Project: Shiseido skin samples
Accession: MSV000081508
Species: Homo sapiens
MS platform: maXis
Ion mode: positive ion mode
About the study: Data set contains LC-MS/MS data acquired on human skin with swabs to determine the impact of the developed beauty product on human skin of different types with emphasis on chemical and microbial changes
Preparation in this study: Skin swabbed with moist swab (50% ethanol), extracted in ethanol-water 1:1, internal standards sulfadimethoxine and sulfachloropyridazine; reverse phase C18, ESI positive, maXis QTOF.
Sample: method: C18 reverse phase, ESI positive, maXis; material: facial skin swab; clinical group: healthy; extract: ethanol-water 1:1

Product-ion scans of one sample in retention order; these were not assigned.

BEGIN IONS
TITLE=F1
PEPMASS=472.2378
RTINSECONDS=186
89.061 4
109.028 7
133.087 21
151.107 4
217.104 12
239.152 7
243.123 5
251.079 5
261.132 12
261.153 5
283.192 5
285.137 6
305.159 17
339.100 5
349.175 9
350.194 5
373.192 5
391.202 6
393.209 14
394.213 7
414.762 6
435.222 4
437.249 5
454.209 5
469.231 19
469.728 14
470.237 9
472.240 100
END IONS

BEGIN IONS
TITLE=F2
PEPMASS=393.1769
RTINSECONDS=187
167.070 26
176.000 9
187.035 9
189.048 14
207.055 22
208.059 11
211.096 15
218.103 11
227.191 11
251.117 13
264.118 10
265.070 14
277.089 24
283.073 12
285.056 13
297.091 13
315.125 9
327.150 13
347.135 11
349.192 13
359.181 16
359.704 11
360.186 13
365.163 23
370.173 100
370.673 10
371.177 26
375.204 20
END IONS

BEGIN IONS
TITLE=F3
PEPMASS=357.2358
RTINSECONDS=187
87.040 31
89.061 42
133.087 100
144.072 32
153.138 33
177.108 56
199.181 69
205.097 38
208.139 61
228.180 27
232.137 33
234.071 39
240.115 64
245.068 59
245.182 34
251.049 26
251.079 57
262.914 37
271.138 27
291.191 27
305.666 51
319.165 44
327.963 28
328.169 42
337.175 26
340.220 34
355.203 37
355.276 30
END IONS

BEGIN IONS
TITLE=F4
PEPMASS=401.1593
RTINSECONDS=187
87.043 42
113.061 51
120.082 39
121.040 61
197.109 40
201.078 78
205.107 53
211.091 99
212.098 60
217.089 46
231.063 57
247.061 46
254.867 49
261.067 72
263.072 46
265.120 55
279.070 55
283.109 39
325.116 47
328.162 47
331.832 71
351.118 51
371.144 100
382.905 55
383.265 42
391.733 52
399.102 47
399.222 72
END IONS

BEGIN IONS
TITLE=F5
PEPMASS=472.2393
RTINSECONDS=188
89.059 8
109.029 6
125.059 4
129.053 3
133.085 5
151.097 4
153.054 3
173.079 3
173.094 4
177.116 3
195.125 3
217.107 9
233.071 3
239.149 7
241.109 10
261.134 6
279.097 2
283.175 5
305.159 9
306.167 4
327.202 4
349.189 5
394.205 4
435.221 5
469.230 15
469.731 23
470.235 7
472.239 100
END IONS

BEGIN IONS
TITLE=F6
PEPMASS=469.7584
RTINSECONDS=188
89.061 35
133.087 44
153.055 46
173.078 49
175.095 20
189.048 23
195.126 58
197.079 28
212.980 20
217.106 74
233.072 25
237.049 23
239.151 45
261.133 35
262.132 29
277.098 33
305.162 39
327.193 52
349.181 100
371.226 24
391.194 55
393.210 43
416.301 23
435.229 32
437.228 23
445.232 23
453.717 20
467.276 35
END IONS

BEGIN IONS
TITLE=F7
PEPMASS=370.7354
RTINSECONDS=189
87.044 3
89.060 70
90.063 3
107.073 4
131.073 4
133.086 100
144.076 7
146.093 3
155.098 11
166.090 6
175.097 7
177.112 55
199.127 10
210.118 4
221.138 21
222.141 4
239.150 6
243.149 4
254.144 4
265.159 5
283.174 15
309.192 3
327.202 9
340.216 4
362.221 15
362.723 6
END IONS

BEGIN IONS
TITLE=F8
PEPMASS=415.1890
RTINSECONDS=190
123.041 4
163.029 5
174.072 6
189.043 15
207.057 10
233.069 22
251.077 25
259.084 4
277.096 16
285.109 5
303.112 4
320.003 4
321.124 6
322.140 5
348.161 10
365.910 5
370.174 11
381.195 28
381.705 18
382.190 14
392.186 100
392.686 35
393.192 22
394.190 4
409.181 6
413.203 8
413.373 5
415.190 4
END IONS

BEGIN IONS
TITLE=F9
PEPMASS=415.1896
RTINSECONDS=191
182.983 17
207.058 16
217.123 20
225.027 16
232.050 22
238.047 22
239.928 18
240.110 17
251.082 31
255.032 18
258.858 31
270.092 23
297.077 16
298.159 18
321.118 23
330.384 22
337.174 40
348.161 39
369.862 17
378.872 24
381.212 21
386.904 17
390.357 17
391.169 16
392.187 100
392.684 56
393.187 23
397.028 16
END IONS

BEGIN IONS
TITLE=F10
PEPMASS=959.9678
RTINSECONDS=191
109.029 16
177.109 10
221.119 31
265.089 12
345.093 18
345.158 16
361.195 17
396.977 21
443.778 14
479.240 9
481.254 19
510.355 17
523.293 12
524.268 10
567.325 10
571.784 15
579.888 14
587.240 15
588.874 11
643.243 11
682.329 14
708.693 17
715.344 9
757.648 13
772.376 12
947.333 15
957.969 11
959.975 100
END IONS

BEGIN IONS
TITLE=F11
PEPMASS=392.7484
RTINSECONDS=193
89.060 58
124.080 4
133.086 100
164.103 4
166.092 6
177.112 62
188.103 11
195.123 4
199.124 6
221.139 16
232.130 7
239.152 7
283.172 13
327.199 4
353.219 4
384.232 14
384.735 5
END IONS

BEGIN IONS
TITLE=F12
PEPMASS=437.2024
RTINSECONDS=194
111.082 6
166.090 6
197.086 6
207.053 9
210.108 8
233.070 26
251.080 30
257.074 7
277.098 8
278.100 6
302.884 6
304.132 12
321.118 7
343.929 6
348.071 7
348.163 11
351.068 6
361.869 7
403.220 14
403.713 12
404.209 8
414.200 100
414.712 11
415.198 6
435.188 12
435.213 8
435.265 8
435.295 6
END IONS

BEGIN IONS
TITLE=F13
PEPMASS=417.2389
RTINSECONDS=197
89.060 100
107.074 6
117.091 7
124.083 5
131.070 6
133.086 77
134.087 9
144.074 6
166.089 7
167.068 6
177.113 48
188.103 17
197.110 5
210.107 5
217.099 6
221.139 27
230.162 6
232.131 8
233.084 16
239.152 9
243.149 8
261.136 6
283.171 15
305.160 7
327.201 5
374.704 7
415.258 8
417.235 17
END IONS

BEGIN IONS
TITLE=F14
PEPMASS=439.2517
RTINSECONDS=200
89.083 93
90.091 4
107.099 7
117.122 4
133.121 100
134.126 14
135.125 6
144.116 11
166.131 9
175.144 4
177.158 42
178.162 12
188.152 32
195.174 4
199.177 4
210.170 11
221.198 22
232.192 11
254.201 3
265.228 6
283.251 24
305.230 3
327.288 6
349.281 7
371.326 3
417.343 3
428.371 4
435.337 7
END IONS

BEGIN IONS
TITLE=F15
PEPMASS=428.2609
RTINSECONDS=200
80.079 5
89.083 46
102.095 5
105.095 3
107.100 6
109.058 4
117.120 3
133.120 100
134.124 6
146.130 4
155.133 7
168.152 4
175.142 4
177.158 42
177.193 7
199.175 10
221.195 18
239.212 7
243.217 5
267.263 5
300.247 4
309.268 5
327.286 8
329.982 5
332.935 4
353.304 4
372.332 6
397.337 5
END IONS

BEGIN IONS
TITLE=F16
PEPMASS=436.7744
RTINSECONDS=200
89.083 48
89.111 5
102.092 4
117.123 5
133.121 100
134.124 4
135.138 4
144.112 4
166.133 5
168.153 4
177.157 42
195.176 4
199.177 6
221.196 27
232.188 9
244.218 5
249.186 5
265.226 4
283.252 13
287.214 5
305.247 4
309.277 4
311.284 6
327.295 6
352.333 4
371.325 5
428.385 5
429.906 4
END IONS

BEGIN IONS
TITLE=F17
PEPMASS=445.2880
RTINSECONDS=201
89.083 69
131.109 19
133.124 89
151.138 19
174.115 28
177.157 51
221.198 23
233.131 28
235.960 17
240.209 15
262.189 15
284.211 18
307.252 17
337.258 19
338.067 19
364.199 23
374.154 16
375.310 16
378.269 23
385.980 31
403.299 17
413.004 22
424.081 16
425.339 24
426.933 21
436.886 50
437.897 18
439.370 100
END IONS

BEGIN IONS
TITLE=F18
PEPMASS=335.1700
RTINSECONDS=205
133.086 4
152.060 5
161.063 4
174.071 5
181.163 2
189.039 3
196.089 4
207.055 7
218.100 6
219.105 3
225.066 2
233.068 10
234.076 2
240.114 4
251.083 10
259.086 3
262.121 5
271.135 4
277.097 15
284.141 7
295.106 3
303.112 6
315.158 2
321.120 6
333.062 22
335.170 100
END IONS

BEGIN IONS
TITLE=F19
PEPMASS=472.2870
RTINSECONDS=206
89.061 19
113.061 12
118.093 9
131.070 11
133.086 100
134.087 9
164.104 13
177.111 52
207.052 15
207.114 11
221.139 24
239.145 13
240.104 10
253.104 9
262.030 10
273.049 11
283.188 10
292.349 11
320.056 13
325.821 14
327.178 11
350.170 12
365.204 13
375.066 9
387.929 12
424.836 12
435.218 9
451.919 10
END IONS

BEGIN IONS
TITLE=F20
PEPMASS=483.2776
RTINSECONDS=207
87.047 15
89.060 69
90.068 17
117.056 13
133.085 100
134.087 18
145.100 12
177.111 52
178.109 13
188.103 51
195.123 13
210.117 33
221.144 21
232.131 25
244.903 13
283.178 16
285.169 16
298.190 13
301.175 12
316.892 15
367.132 15
377.245 11
398.964 13
439.189 12
461.418 13
473.295 15
477.159 11
483.276 20
END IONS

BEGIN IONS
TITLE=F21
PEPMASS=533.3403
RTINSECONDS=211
89.060 20
117.091 8
133.086 100
177.113 59
189.045 9
195.122 7
218.099 6
221.139 38
232.131 16
233.060 7
239.143 7
243.124 8
254.139 16
276.156 13
306.147 6
327.200 7
331.177 6
371.234 6
480.258 7
507.498 9
516.318 6
524.825 13
525.333 15
525.829 7
527.300 44
527.808 24
531.187 6
533.341 8
END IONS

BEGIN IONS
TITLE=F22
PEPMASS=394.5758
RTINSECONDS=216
80.056 4
85.026 3
87.044 4
87.061 3
89.060 59
102.070 6
107.067 4
117.091 3
124.082 3
131.069 6
133.086 100
134.087 6
144.075 4
146.093 4
155.101 10
166.090 6
168.106 4
175.098 4
177.112 71
178.114 8
199.124 4
221.134 8
239.145 4
283.176 17
371.227 3
END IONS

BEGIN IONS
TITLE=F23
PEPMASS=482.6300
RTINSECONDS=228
89.062 29
90.976 25
133.085 100
133.113 47
144.077 56
175.081 28
177.120 61
178.121 41
190.119 28
199.138 35
216.095 31
221.139 35
243.159 26
267.123 30
283.183 47
295.113 28
309.176 27
313.199 26
330.828 37
353.833 28
368.096 30
393.206 27
398.701 29
419.255 29
437.224 42
447.964 33
480.121 26
480.242 27
END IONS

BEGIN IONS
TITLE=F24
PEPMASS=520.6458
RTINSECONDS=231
89.059 51
111.083 13
117.092 18
131.056 11
133.086 100
134.090 12
155.101 27
157.085 24
164.111 17
177.114 55
186.114 13
239.152 20
283.174 15
316.207 15
327.190 23
357.165 13
370.218 11
395.484 14
413.937 18
414.896 15
414.948 14
424.320 13
451.514 15
472.780 12
498.493 19
507.504 53
508.001 20
516.516 13
END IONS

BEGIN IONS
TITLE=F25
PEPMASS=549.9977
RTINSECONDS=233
83.053 12
87.046 29
89.059 100
99.045 11
115.078 12
124.080 20
133.088 79
139.046 10
146.092 13
175.095 19
177.112 47
177.163 10
178.124 13
180.112 10
189.115 11
206.999 12
221.135 22
222.134 10
239.154 17
245.872 10
371.223 10
373.092 16
433.957 13
441.309 13
527.502 13
535.891 12
547.297 16
548.331 14
END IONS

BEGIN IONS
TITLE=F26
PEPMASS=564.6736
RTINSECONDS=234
89.055 76
117.090 31
133.088 89
177.113 59
189.039 33
191.103 38
209.080 38
233.068 100
249.164 35
265.138 30
267.103 39
309.367 46
309.693 44
327.202 34
334.166 36
358.799 38
381.839 36
425.983 39
461.247 33
471.565 43
494.314 31
507.477 32
508.279 33
515.700 33
529.295 33
530.554 42
542.665 39
561.328 32
END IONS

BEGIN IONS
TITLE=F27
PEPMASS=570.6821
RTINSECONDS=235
114.956 26
133.083 100
146.107 30
147.113 28
155.045 29
177.113 60
181.047 33
191.068 32
197.131 33
203.139 26
251.054 42
253.081 28
263.163 28
276.153 31
285.352 30
299.148 28
311.080 36
321.029 38
367.160 28
370.894 35
375.209 30
458.675 30
468.364 33
483.197 29
531.020 26
547.347 29
562.032 37
567.286 33
END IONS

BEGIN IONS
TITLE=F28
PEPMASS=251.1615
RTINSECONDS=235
180.916 2
197.945 4
198.928 4
202.107 7
207.887 4
213.933 6
216.947 7
228.958 1
229.099 3
232.107 5
233.164 8
233.961 6
234.955 15
242.092 2
251.163 100
END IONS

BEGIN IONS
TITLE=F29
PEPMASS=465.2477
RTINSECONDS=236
89.060 100
102.069 34
117.092 19
133.085 75
144.076 19
150.101 21
166.022 21
166.090 20
175.099 19
177.109 79
195.124 19
201.114 25
206.776 21
222.134 20
229.136 23
241.047 21
262.137 20
296.076 22
314.859 21
321.127 25
376.826 23
392.830 30
394.204 21
414.166 23
444.853 20
448.861 23
453.236 26
459.000 19
END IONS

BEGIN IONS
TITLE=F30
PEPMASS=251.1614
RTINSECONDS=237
105.033 1
125.095 6
139.186 1
141.927 5
171.016 5
186.919 3
207.031 3
208.930 2
216.947 8
220.069 5
229.073 4
231.942 1
234.947 20
249.097 2
251.161 100
END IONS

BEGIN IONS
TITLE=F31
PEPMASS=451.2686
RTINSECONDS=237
87.041 16
89.062 16
111.072 15
131.090 14
133.085 16
143.111 19
157.081 16
175.115 14
178.121 18
193.072 13
207.125 13
233.068 17
241.044 16
248.173 13
265.135 19
273.091 13
307.152 22
319.230 13
343.168 13
363.197 17
398.242 13
417.235 20
421.160 17
425.218 21
430.848 12
433.236 17
449.252 13
451.263 100
END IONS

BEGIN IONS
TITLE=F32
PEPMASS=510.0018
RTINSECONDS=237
89.060 34
177.110 29
185.946 18
217.155 24
221.015 20
238.955 22
239.147 24
300.898 21
327.114 21
342.926 18
343.676 26
369.000 26
377.944 22
402.868 32
451.334 22
454.938 21
498.495 56
498.997 32
499.497 35
500.895 21
507.313 58
507.358 23
507.504 100
507.690 26
508.011 66
508.272 23
508.310 36
510.007 18
END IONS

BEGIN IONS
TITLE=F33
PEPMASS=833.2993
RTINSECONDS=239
175.044 20
181.122 17
205.049 13
207.058 12
261.059 12
296.948 20
298.221 22
317.138 15
393.131 16
393.928 15
406.081 15
415.136 13
441.149 12
453.156 15
551.177 14
573.802 14
599.249 17
618.362 12
635.199 16
655.275 13
659.169 12
665.234 13
747.710 12
778.869 13
816.066 12
831.287 13
831.777 20
833.299 100
END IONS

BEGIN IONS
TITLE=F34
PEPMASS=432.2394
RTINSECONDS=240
127.079 84
157.101 57
161.058 72
195.133 54
198.130 58
231.127 97
233.892 68
240.877 87
251.030 76
261.007 58
277.146 60
300.125 76
311.221 84
319.082 50
330.824 79
332.092 52
337.191 89
341.784 81
354.831 75
370.678 84
386.238 68
391.901 57
393.714 94
397.225 71
405.480 86
415.004 55
416.997 100
427.050 52
END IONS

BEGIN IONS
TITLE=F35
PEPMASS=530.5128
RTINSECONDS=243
90.061 21
97.103 25
133.084 100
160.044 24
166.085 22
177.113 41
189.044 29
247.925 23
255.158 23
261.103 28
287.153 30
298.164 21
365.190 29
409.947 28
437.235 39
451.506 26
486.054 23
489.478 30
498.493 51
507.074 29
507.494 75
508.151 21
511.028 25
516.858 34
519.066 22
520.469 27
523.264 31
528.218 23
END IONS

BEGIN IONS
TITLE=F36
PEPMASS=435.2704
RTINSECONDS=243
87.042 6
133.085 12
167.103 7
173.947 9
186.114 13
207.051 9
215.020 6
221.135 7
223.089 8
280.097 9
281.988 13
291.912 9
295.197 9
313.981 10
329.180 10
335.178 12
379.241 7
386.254 11
398.875 8
407.266 8
415.115 8
416.964 6
417.283 10
419.006 7
433.214 6
433.253 27
433.289 7
435.269 100
END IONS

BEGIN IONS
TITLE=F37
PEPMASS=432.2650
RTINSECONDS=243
75.041 58
87.045 57
112.084 55
147.109 53
151.087 73
172.083 55
173.094 57
174.103 89
177.114 100
204.074 79
204.133 67
249.144 66
252.099 58
267.026 53
274.203 69
279.179 55
316.848 55
319.114 55
333.156 83
347.105 61
351.228 59
355.171 58
363.102 60
372.873 63
382.970 64
415.255 92
417.213 62
426.067 67
END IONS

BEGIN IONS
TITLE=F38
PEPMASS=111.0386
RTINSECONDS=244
77.996 90
79.019 100
100.031 94
109.036 72
END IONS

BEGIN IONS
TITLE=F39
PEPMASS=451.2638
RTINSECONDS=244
98.983 18
103.076 41
117.092 22
131.107 23
133.085 15
155.072 18
177.114 27
191.126 28
208.069 16
211.170 27
217.123 21
221.133 22
244.039 18
251.121 21
254.129 17
268.045 19
333.168 21
335.184 18
341.218 15
363.930 24
388.181 21
395.857 25
424.476 20
428.049 17
448.910 18
449.193 30
449.238 38
451.264 100
END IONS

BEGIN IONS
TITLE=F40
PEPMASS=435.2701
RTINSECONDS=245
111.073 11
121.042 8
147.061 8
149.060 4
149.097 8
177.117 4
180.006 5
181.052 5
233.067 10
251.126 4
266.168 6
278.110 6
292.201 6
295.145 8
320.113 4
334.812 7
335.190 4
349.189 7
369.858 5
371.220 4
377.235 7
390.679 6
400.846 6
405.218 6
415.078 4
433.252 27
433.508 8
435.270 100
END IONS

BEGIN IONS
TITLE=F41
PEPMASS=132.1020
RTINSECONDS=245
86.096 42
88.024 27
94.936 4
113.961 15
132.100 100
END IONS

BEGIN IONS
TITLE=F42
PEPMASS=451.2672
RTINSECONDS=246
89.057 9
89.069 8
103.075 20
162.106 12
183.028 9
191.128 8
225.107 18
233.073 9
238.131 9
249.149 8
251.087 9
270.107 8
275.046 8
296.185 8
308.105 10
310.170 12
329.176 11
335.181 33
341.906 8
347.236 10
360.371 9
360.828 11
378.120 8
409.103 15
435.279 9
448.382 10
449.245 42
451.271 100
END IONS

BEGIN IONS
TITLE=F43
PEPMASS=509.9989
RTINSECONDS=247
133.085 61
158.073 35
162.078 29
164.108 36
177.115 67
207.057 41
209.087 37
224.834 29
246.996 31
249.922 29
261.110 66
320.913 36
346.423 31
353.067 30
368.004 44
386.473 37
389.728 42
398.333 31
425.219 28
459.435 33
480.521 32
498.493 100
502.477 34
507.261 35
507.297 55
507.496 99
507.702 32
508.278 52
END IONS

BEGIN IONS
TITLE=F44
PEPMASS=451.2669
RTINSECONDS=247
85.068 9
87.045 8
89.063 7
118.074 8
147.101 8
156.088 9
190.111 8
193.159 9
251.088 11
251.124 14
270.118 7
291.153 15
297.143 7
309.166 13
310.168 8
314.112 8
333.182 10
338.871 8
349.862 8
353.145 13
361.906 12
394.882 12
399.360 10
405.249 8
409.205 8
424.822 11
449.252 29
451.268 100
END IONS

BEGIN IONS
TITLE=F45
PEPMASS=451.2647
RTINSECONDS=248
95.055 15
117.093 13
134.089 14
164.081 12
180.104 18
231.138 23
235.104 12
236.892 13
240.094 13
251.128 30
276.038 15
277.865 13
281.069 13
284.182 17
285.174 15
289.130 18
294.823 13
309.169 44
310.168 12
352.385 17
374.935 14
388.887 12
411.172 19
434.086 13
441.662 17
449.019 13
449.256 50
451.266 100
END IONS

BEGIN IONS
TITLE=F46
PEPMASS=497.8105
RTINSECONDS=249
117.089 53
133.097 63
137.061 54
139.080 47
144.078 45
145.014 50
167.064 49
177.114 56
211.096 54
216.023 49
261.146 48
273.109 51
307.996 53
326.147 63
337.216 54
393.186 62
399.356 77
403.970 71
412.284 51
445.133 60
448.196 72
451.237 47
458.837 54
460.284 45
461.332 51
467.318 49
495.255 54
497.805 100
END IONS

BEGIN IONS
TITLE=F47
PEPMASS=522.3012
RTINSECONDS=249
103.066 7
114.089 7
147.103 9
151.084 10
191.127 8
232.153 7
234.103 7
240.139 7
251.082 11
255.088 7
268.155 8
271.147 10
297.187 7
361.181 6
378.221 7
390.956 8
417.152 7
419.111 7
442.991 7
496.434 12
498.491 14
507.503 18
513.250 8
519.283 14
519.319 10
519.833 7
520.299 14
522.303 100
END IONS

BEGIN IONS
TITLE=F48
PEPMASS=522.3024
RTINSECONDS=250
103.075 24
117.074 17
117.090 36
147.101 22
175.083 22
221.136 18
251.104 17
263.130 24
293.178 19
339.285 16
359.207 38
361.127 17
365.825 17
389.195 15
425.138 17
434.824 16
466.314 21
498.503 17
504.459 21
506.414 28
507.500 47
507.813 18
515.763 16
519.311 39
519.504 16
519.809 30
520.344 16
522.300 100
END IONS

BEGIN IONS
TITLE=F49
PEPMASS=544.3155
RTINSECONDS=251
101.051 12
103.075 21
104.081 13
133.087 12
161.133 11
177.110 11
181.046 10
187.112 16
235.018 10
267.186 11
278.113 11
337.099 11
343.169 10
368.791 17
416.005 12
433.226 14
463.752 11
507.297 14
507.994 12
509.987 10
511.220 12
516.509 11
519.019 10
528.287 12
541.792 13
541.836 33
542.338 21
544.315 100
END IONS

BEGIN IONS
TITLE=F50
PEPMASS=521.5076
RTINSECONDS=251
103.073 18
133.087 20
142.060 21
175.992 25
199.133 19
217.123 31
221.203 22
229.924 18
230.925 18
251.123 19
278.091 18
377.146 18
377.216 24
387.205 21
394.467 18
450.757 19
453.486 20
455.394 20
459.117 17
475.265 18
493.224 19
498.499 38
502.471 20
507.497 100
511.763 18
512.787 20
519.292 73
519.331 26
END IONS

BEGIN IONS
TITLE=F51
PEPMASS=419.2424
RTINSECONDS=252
87.045 15
103.073 30
103.091 20
111.042 13
115.075 14
133.085 11
147.100 17
151.087 16
180.101 14
181.053 11
199.096 15
217.120 12
221.136 11
230.169 13
271.154 12
295.827 10
302.896 10
305.845 21
311.213 12
330.115 11
333.119 13
345.184 13
374.233 13
382.223 10
383.142 12
403.040 11
417.224 25
419.242 100
END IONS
